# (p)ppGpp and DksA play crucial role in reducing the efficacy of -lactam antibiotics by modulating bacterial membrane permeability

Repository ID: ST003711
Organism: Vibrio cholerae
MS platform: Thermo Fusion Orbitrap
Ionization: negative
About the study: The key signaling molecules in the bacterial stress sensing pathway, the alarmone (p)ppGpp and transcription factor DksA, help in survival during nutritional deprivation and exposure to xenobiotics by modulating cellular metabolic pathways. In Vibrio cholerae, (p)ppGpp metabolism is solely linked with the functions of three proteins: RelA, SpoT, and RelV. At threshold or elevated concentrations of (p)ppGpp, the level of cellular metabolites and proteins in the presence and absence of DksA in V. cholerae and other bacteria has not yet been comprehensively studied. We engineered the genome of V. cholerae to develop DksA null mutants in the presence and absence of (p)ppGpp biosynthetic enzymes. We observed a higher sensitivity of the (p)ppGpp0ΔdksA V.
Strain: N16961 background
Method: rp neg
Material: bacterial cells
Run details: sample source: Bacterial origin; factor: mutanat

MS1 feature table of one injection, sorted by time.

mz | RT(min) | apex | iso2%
350.9285 | 12.38 | 1.2e4 | -
510.8814 | 12.38 | 9.1e3 | -
112.9999 | 12.38 | 6.4e3 | -
230.9000 | 12.38 | 4.5e3 | -
181.0717 | 12.38 | 3.5e3 | -
502.8774 | 12.38 | 3.2e3 | -
296.8905 | 12.41 | 8.1e3 | -
179.0349 | 12.41 | 5.5e3 | -
269.2125 | 12.41 | 4.8e3 | -
520.9105 | 12.44 | 1.7e4 | -
112.9990 | 12.44 | 1.3e4 | -
282.9410 | 12.44 | 1.1e4 | -
485.8872 | 12.44 | 8.6e3 | -
187.9344 | 12.44 | 4.9e3 | -
232.9351 | 12.44 | 4.8e3 | -
566.9036 | 12.44 | 4.6e3 | -
349.9068 | 12.44 | 3.3e3 | -
91.0142 | 12.47 | 1.5e4 | -
349.9122 | 12.47 | 1.2e4 | -
376.9038 | 12.47 | 6.0e3 | -
578.8693 | 12.47 | 5.5e3 | -
159.9818 | 12.47 | 5.2e3 | -
365.8861 | 12.47 | 4.0e3 | -
280.9383 | 12.50 | 1.2e4 | -
537.9007 | 12.50 | 9.9e3 | -
184.9503 | 12.50 | 6.3e3 | -
155.0712 | 12.50 | 5.2e3 | -
543.8462 | 12.50 | 4.7e3 | -
176.9622 | 12.50 | 3.1e3 | -
475.8588 | 12.50 | 3.1e3 | -
401.9257 | 12.53 | 2.3e4 | -
469.9132 | 12.53 | 1.6e4 | -
136.8630 | 12.53 | 1.2e4 | -
181.9766 | 12.53 | 7.6e3 | -
172.9579 | 12.53 | 6.9e3 | -
527.8720 | 12.53 | 5.6e3 | -
143.1076 | 12.53 | 4.2e3 | -
377.0055 | 12.53 | 3.4e3 | -
656.8858 | 12.53 | 3.3e3 | -
201.9324 | 12.55 | 9.0e3 | -
91.2350 | 12.55 | 7.4e3 | -
90.7730 | 12.55 | 6.0e3 | -
554.8908 | 12.55 | 5.2e3 | -
330.9209 | 12.55 | 5.1e3 | -
327.8593 | 12.55 | 4.7e3 | -
561.5407 | 12.55 | 4.3e3 | -
250.1450 | 12.55 | 4.2e3 | -
255.2332 | 12.55 | 3.7e3 | -
298.9436 | 12.58 | 5.5e3 | -
166.9941 | 12.58 | 5.1e3 | -
621.8621 | 12.58 | 4.3e3 | -
683.8325 | 12.58 | 3.9e3 | -
434.8903 | 12.58 | 3.5e3 | -
88.9879 | 12.58 | 3.4e3 | -
408.8871 | 12.58 | 3.4e3 | -
298.8875 | 12.61 | 5.6e3 | -
202.9609 | 12.61 | 5.5e3 | -
132.0301 | 12.61 | 4.5e3 | -
126.9791 | 12.61 | 4.4e3 | -
172.9413 | 12.61 | 3.4e3 | -
104.0351 | 12.61 | 2.9e3 | -
270.9710 | 12.64 | 1.4e4 | -
218.9634 | 12.64 | 4.5e3 | -
199.0976 | 12.64 | 3.5e3 | -
193.9519 | 12.64 | 3.4e3 | -
114.9897 | 12.67 | 1.1e4 | -
242.9760 | 12.67 | 9.3e3 | -
340.8996 | 12.67 | 4.6e3 | -
420.2508 | 12.67 | 4.1e3 | -
444.8912 | 12.67 | 3.9e3 | -
96.9694 | 12.70 | 3.7e4 | -
90.9926 | 12.70 | 1.6e4 | -
409.0063 | 12.70 | 5.9e3 | -
438.5843 | 12.70 | 4.0e3 | -
111.0086 | 12.70 | 3.6e3 | -
233.8611 | 12.70 | 2.7e3 | -
306.9244 | 12.73 | 4.5e3 | -
136.8630 | 12.76 | 1.7e4 | -
91.0144 | 12.76 | 1.4e4 | -
90.9954 | 12.76 | 1.2e4 | -
219.9516 | 12.76 | 5.7e3 | -
232.9351 | 12.76 | 3.1e3 | -
177.9569 | 12.79 | 1.4e4 | -
320.9534 | 12.79 | 5.4e3 | -
138.8600 | 12.79 | 3.3e3 | -
126.0307 | 12.82 | 3.4e3 | -
325.9013 | 12.82 | 2.8e3 | -
210.9496 | 12.85 | 2.3e4 | -
110.9851 | 12.85 | 4.9e3 | -
152.9253 | 12.85 | 4.1e3 | -
164.9984 | 12.88 | 5.1e3 | -
606.6547 | 12.88 | 4.4e3 | -
408.8873 | 12.88 | 4.2e3 | -
475.8374 | 12.88 | 4.1e3 | -
292.9584 | 12.88 | 3.4e3 | -
90.7736 | 12.91 | 5.3e3 | -
221.9029 | 12.91 | 3.5e3 | -
507.8761 | 12.91 | 3.4e3 | -
192.9934 | 12.94 | 2.6e4 | -
155.0712 | 12.94 | 4.1e3 | -
426.0225 | 12.94 | 3.6e3 | -
76.9878 | 12.94 | 3.6e3 | -
116.0351 | 12.97 | 2.6e4 | -
203.8863 | 12.97 | 3.2e3 | -
401.8528 | 12.97 | 2.9e3 | -
254.9267 | 12.97 | 2.9e3 | -
199.0976 | 13.00 | 3.8e3 | -
565.0483 | 13.00 | 3.7e3 | -
357.8731 | 13.00 | 3.2e3 | -
144.9432 | 13.00 | 2.9e3 | -
174.8285 | 13.03 | 6.1e3 | -
185.1183 | 13.03 | 4.0e3 | -
354.9454 | 13.03 | 3.7e3 | -
162.8390 | 13.06 | 3.5e4 | -
222.9503 | 13.06 | 4.9e3 | -
406.9034 | 13.06 | 4.8e3 | -
238.9571 | 13.06 | 4.2e3 | -
254.9171 | 13.06 | 3.4e3 | -
150.9467 | 13.09 | 4.2e3 | -
196.9439 | 13.12 | 1.5e4 | -
410.9353 | 13.12 | 5.5e3 | -
138.8600 | 13.12 | 4.7e3 | -
482.8998 | 13.12 | 4.5e3 | -
364.9353 | 13.15 | 6.4e3 | -
170.9460 | 13.15 | 4.2e3 | -
679.0994 | 13.15 | 4.1e3 | -
173.1182 | 13.15 | 4.0e3 | -
314.9530 | 13.15 | 3.3e3 | -
553.8746 | 13.15 | 2.4e3 | -
162.8389 | 13.17 | 3.3e4 | -
360.9710 | 13.17 | 4.3e3 | -
315.9338 | 13.17 | 3.9e3 | -
169.0869 | 13.17 | 3.4e3 | -
280.9406 | 13.20 | 5.2e3 | -
525.1285 | 13.20 | 4.2e3 | -
338.9165 | 13.20 | 4.0e3 | -
403.8786 | 13.20 | 3.1e3 | -
90.9938 | 13.23 | 8.0e3 | -
269.2124 | 13.23 | 5.4e3 | -
147.9701 | 13.23 | 3.2e3 | -
218.9315 | 13.23 | 3.0e3 | -
153.0556 | 13.23 | 3.0e3 | -
236.9365 | 13.26 | 4.2e3 | -
141.0192 | 13.26 | 4.1e3 | -
201.1132 | 13.26 | 3.4e3 | -
167.9729 | 13.26 | 3.4e3 | -
274.9603 | 13.26 | 3.3e3 | -
403.9075 | 13.26 | 3.3e3 | -
605.8883 | 13.26 | 3.1e3 | -
207.9187 | 13.30 | 3.7e4 | -
326.9035 | 13.30 | 3.4e4 | -
180.8996 | 13.30 | 3.4e4 | -
197.8898 | 13.30 | 2.5e4 | -
102.9486 | 13.30 | 1.9e4 | -
170.8707 | 13.30 | 1.9e4 | -
216.8771 | 13.30 | 1.9e4 | -
112.9991 | 13.30 | 1.7e4 | -
91.0143 | 13.30 | 1.6e4 | -
172.8678 | 13.30 | 1.5e4 | -
224.9088 | 13.30 | 1.5e4 | -
188.9331 | 13.30 | 1.4e4 | -
136.9097 | 13.30 | 1.4e4 | -
241.8991 | 13.30 | 1.3e4 | -
307.8562 | 13.30 | 1.3e4 | -
141.8680 | 13.30 | 1.2e4 | -
126.8808 | 13.30 | 1.2e4 | -
384.8625 | 13.30 | 1.1e4 | -
320.8864 | 13.30 | 1.0e4 | -
199.8869 | 13.30 | 9.4e3 | -
143.8650 | 13.30 | 8.2e3 | -
123.9462 | 13.30 | 7.7e3 | -
158.8466 | 13.30 | 7.6e3 | -
189.9315 | 13.30 | 7.2e3 | -
160.8437 | 13.30 | 5.9e3 | -
142.9750 | 13.30 | 4.5e3 | -
232.9446 | 13.30 | 4.5e3 | -
228.9634 | 13.30 | 3.7e3 | -
113.0002 | 13.30 | 3.1e3 | -
186.9339 | 13.33 | 5.2e3 | -
85.0293 | 13.33 | 4.0e3 | -
475.8374 | 13.33 | 3.6e3 | -
179.0349 | 13.33 | 3.1e3 | -
116.0351 | 13.36 | 2.9e4 | -
318.9297 | 13.36 | 3.9e3 | -
510.8817 | 13.36 | 3.7e3 | -
392.9302 | 13.39 | 4.0e3 | -
364.8963 | 13.39 | 3.2e3 | -
266.9520 | 13.42 | 4.8e3 | -
307.8959 | 13.42 | 3.2e3 | -
127.0021 | 13.42 | 2.8e3 | -
208.9366 | 13.45 | 1.0e4 | -
144.9432 | 13.45 | 3.6e3 | -
125.0355 | 13.45 | 3.1e3 | -
352.9124 | 13.45 | 2.5e3 | -
203.9367 | 13.47 | 4.1e3 | -
182.8966 | 13.47 | 3.3e3 | -
100.0038 | 13.50 | 4.1e3 | -
181.9376 | 13.50 | 3.1e3 | -
150.9467 | 13.50 | 2.9e3 | -
679.0989 | 13.50 | 2.9e3 | -
442.0528 | 13.53 | 6.5e3 | -
76.0119 | 13.53 | 4.1e3 | -
158.0457 | 13.53 | 3.4e3 | -
348.9283 | 13.53 | 3.2e3 | -
143.1076 | 13.53 | 2.9e3 | -
650.8684 | 13.56 | 3.4e3 | -
257.9191 | 13.56 | 3.4e3 | -
216.8803 | 13.56 | 3.0e3 | -
408.8870 | 13.56 | 2.6e3 | -
212.9292 | 13.59 | 4.4e3 | -
117.0191 | 13.62 | 3.1e4 | -
438.5843 | 13.62 | 4.8e3 | -
324.8809 | 13.62 | 4.0e3 | -
262.9118 | 13.62 | 3.4e3 | -
260.9322 | 13.62 | 2.9e3 | -
240.9029 | 13.62 | 2.9e3 | -
136.0402 | 13.62 | 2.9e3 | -
525.1283 | 13.65 | 4.7e3 | -
435.8574 | 13.65 | 4.4e3 | -
147.9700 | 13.65 | 2.6e3 | -
125.0242 | 13.68 | 3.0e3 | -
321.9047 | 13.68 | 2.4e3 | -
157.8629 | 13.71 | 3.7e3 | -
367.9068 | 13.74 | 4.5e3 | -
486.9035 | 13.74 | 3.2e3 | -
203.8445 | 13.74 | 3.1e3 | -
361.8724 | 13.74 | 2.8e3 | -
208.9365 | 13.77 | 9.9e3 | -
292.9584 | 13.77 | 2.9e3 | -
344.9114 | 13.80 | 3.3e3 | -
417.8997 | 13.80 | 2.3e3 | -
